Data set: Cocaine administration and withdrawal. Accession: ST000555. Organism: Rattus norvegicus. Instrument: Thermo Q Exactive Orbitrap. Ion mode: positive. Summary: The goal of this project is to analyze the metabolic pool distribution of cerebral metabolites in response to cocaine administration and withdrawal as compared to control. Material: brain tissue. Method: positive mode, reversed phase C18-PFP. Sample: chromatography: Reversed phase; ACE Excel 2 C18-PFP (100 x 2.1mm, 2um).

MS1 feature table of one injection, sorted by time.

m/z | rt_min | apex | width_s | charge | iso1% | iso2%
591.9 | 2.89 | 1.1e5 | 2 | - | - | -
760.4 | 2.89 | 9.7e4 | 4 | 1 | 36 | -
670.2 | 2.89 | 8.1e4 | 3 | - | - | -
469.1 | 2.89 | 7.7e4 | 3 | - | - | -
788.7 | 2.89 | 7.1e4 | 3 | - | - | -
645.8 | 2.89 | 6.9e4 | 4 | - | - | -
806.7 | 2.89 | 5.6e4 | 2 | - | - | -
834.2 | 2.89 | 5.1e4 | 3 | - | - | -
857.1 | 2.89 | 4.9e4 | 4 | - | - | -
210.0 | 2.89 | 4.6e4 | 3 | - | - | -
117.2 | 2.89 | 4.4e4 | 12 | - | - | -
692.4 | 2.89 | 4.1e4 | 5 | - | - | -
688.9 | 2.89 | 3.9e4 | 6 | - | - | -
720.7 | 2.89 | 3.5e4 | 3 | - | - | -
838.0 | 2.89 | 3.5e4 | 5 | - | - | -
628.1 | 2.89 | 3.4e4 | 2 | - | - | -
811.0 | 2.90 | 1.4e5 | 6 | - | - | -
822.9 | 2.90 | 7.5e4 | 2 | - | - | -
534.9 | 2.90 | 6.5e4 | 2 | - | - | -
636.6 | 2.90 | 6.1e4 | 4 | - | - | -
645.3 | 2.90 | 5.7e4 | 3 | - | - | -
738.2 | 2.90 | 4.9e4 | 4 | - | - | -
678.5 | 2.90 | 4.9e4 | 3 | - | - | -
888.7 | 2.90 | 4.7e4 | 2 | - | - | -
663.2 | 2.90 | 4.3e4 | 3 | - | - | -
685.2 | 2.90 | 3.9e4 | 2 | - | - | -
232.3 | 2.90 | 3.7e4 | 2 | - | - | -
684.1 | 2.90 | 3.6e4 | 2 | - | - | -
875.5 | 2.90 | 3.6e4 | 2 | - | - | -
527.6 | 2.90 | 3.5e4 | 2 | - | - | -
757.4 | 2.90 | 3.3e4 | 3 | - | - | -
679.9 | 2.90 | 7.0e4 | 3 | - | - | -
870.7 | 2.90 | 3.0e4 | 3 | - | - | -
821.9 | 2.91 | 8.7e4 | 6 | - | - | -
936.6 | 2.91 | 8.4e4 | 3 | - | - | -
768.5 | 2.91 | 7.4e4 | 3 | - | - | -
831.4 | 2.91 | 5.8e4 | 6 | - | - | -
695.8 | 2.91 | 5.7e4 | 10 | - | - | -
712.6 | 2.91 | 5.7e4 | 2 | - | - | -
821.0 | 2.91 | 5.5e4 | 4 | - | - | -
687.7 | 2.91 | 5.4e4 | 2 | - | - | -
679.1 | 2.91 | 4.6e4 | 4 | - | - | -
654.3 | 2.91 | 1.4e5 | 3 | - | - | -
486.7 | 2.91 | 1.1e5 | 2 | - | - | -
866.3 | 2.91 | 8.9e4 | 3 | - | - | -
935.7 | 2.91 | 8.7e4 | 4 | - | - | -
824.0 | 2.91 | 7.7e4 | 3 | 1 | 52 | -
810.3 | 2.91 | 7.6e4 | 2 | - | - | -
676.8 | 2.91 | 7.5e4 | 7 | - | - | -
755.6 | 2.91 | 7.0e4 | 4 | - | - | -
694.3 | 2.91 | 5.7e4 | 1 | - | - | -
665.4 | 2.91 | 5.5e4 | 4 | - | - | -
870.2 | 2.91 | 5.5e4 | 5 | - | - | -
984.3 | 2.91 | 4.5e4 | 5 | - | - | -
953.1 | 2.91 | 4.4e4 | 7 | - | - | -
937.3 | 2.91 | 4.2e4 | 2 | - | - | -
373.1 | 2.91 | 4.1e4 | 4 | - | - | -
389.8 | 2.91 | 4.1e4 | 2 | 1 | 43 | -
953.6 | 2.91 | 3.9e4 | 5 | - | - | -
648.1 | 2.91 | 3.9e4 | 3 | - | - | -
999.7 | 2.91 | 3.9e4 | 2 | - | - | -
274.7 | 2.91 | 3.7e4 | 2 | - | - | -
940.0 | 2.91 | 3.2e4 | 4 | - | - | -
854.6 | 2.91 | 3.1e4 | 3 | - | - | -
497.3 | 2.91 | 3.0e4 | 1 | - | - | -
300.3 | 2.92 | 7.5e4 | 2 | - | - | -
858.7 | 2.92 | 5.4e4 | 3 | - | - | -
894.3 | 2.92 | 5.0e4 | 4 | - | - | -
708.5 | 2.92 | 4.3e4 | 3 | - | - | -
573.3 | 2.92 | 3.7e4 | 3 | - | - | -
829.2 | 2.92 | 3.4e4 | 4 | 1 | 77 | -
948.6 | 2.92 | 3.3e4 | 5 | - | - | -
219.2 | 2.92 | 3.2e4 | 4 | - | - | -
275.7 | 2.92 | 3.2e4 | 3 | - | - | -
440.9 | 2.93 | 1.2e5 | 2 | - | - | -
439.8 | 2.93 | 1.2e5 | 2 | - | - | -
727.1 | 2.93 | 1.1e5 | 3 | - | - | -
756.2 | 2.93 | 1.0e5 | 2 | - | - | -
865.5 | 2.93 | 1.0e5 | 2 | - | - | -
441.8 | 2.93 | 9.7e4 | 2 | - | - | -
567.1 | 2.93 | 9.7e4 | 4 | - | - | -
689.6 | 2.93 | 9.5e4 | 2 | - | - | -
827.5 | 2.93 | 6.9e4 | 2 | - | - | -
891.8 | 2.93 | 6.8e4 | 2 | 1 | 64 | -
971.2 | 2.93 | 5.7e4 | 4 | - | - | -
864.4 | 2.93 | 5.7e4 | 4 | - | - | -
977.8 | 2.93 | 5.5e4 | 2 | - | - | -
834.7 | 2.93 | 5.1e4 | 2 | - | - | -
884.8 | 2.93 | 4.6e4 | 6 | 1 | 74 | -
896.1 | 2.93 | 4.0e4 | 4 | - | - | -
774.9 | 2.93 | 4.0e4 | 6 | - | - | -
803.2 | 2.93 | 3.8e4 | 3 | 1 | 73 | -
897.9 | 2.93 | 3.7e4 | 3 | - | - | -
561.4 | 2.93 | 3.3e4 | 3 | - | - | -
687.0 | 2.93 | 3.3e4 | 5 | - | - | -
944.3 | 2.93 | 3.2e4 | 8 | - | - | -
315.4 | 2.93 | 3.0e4 | 4 | - | - | -
334.2 | 2.93 | 3.0e4 | 2 | - | - | -
513.8 | 2.93 | 1.0e5 | 3 | - | - | -
647.6 | 2.93 | 1.0e5 | 2 | - | - | -
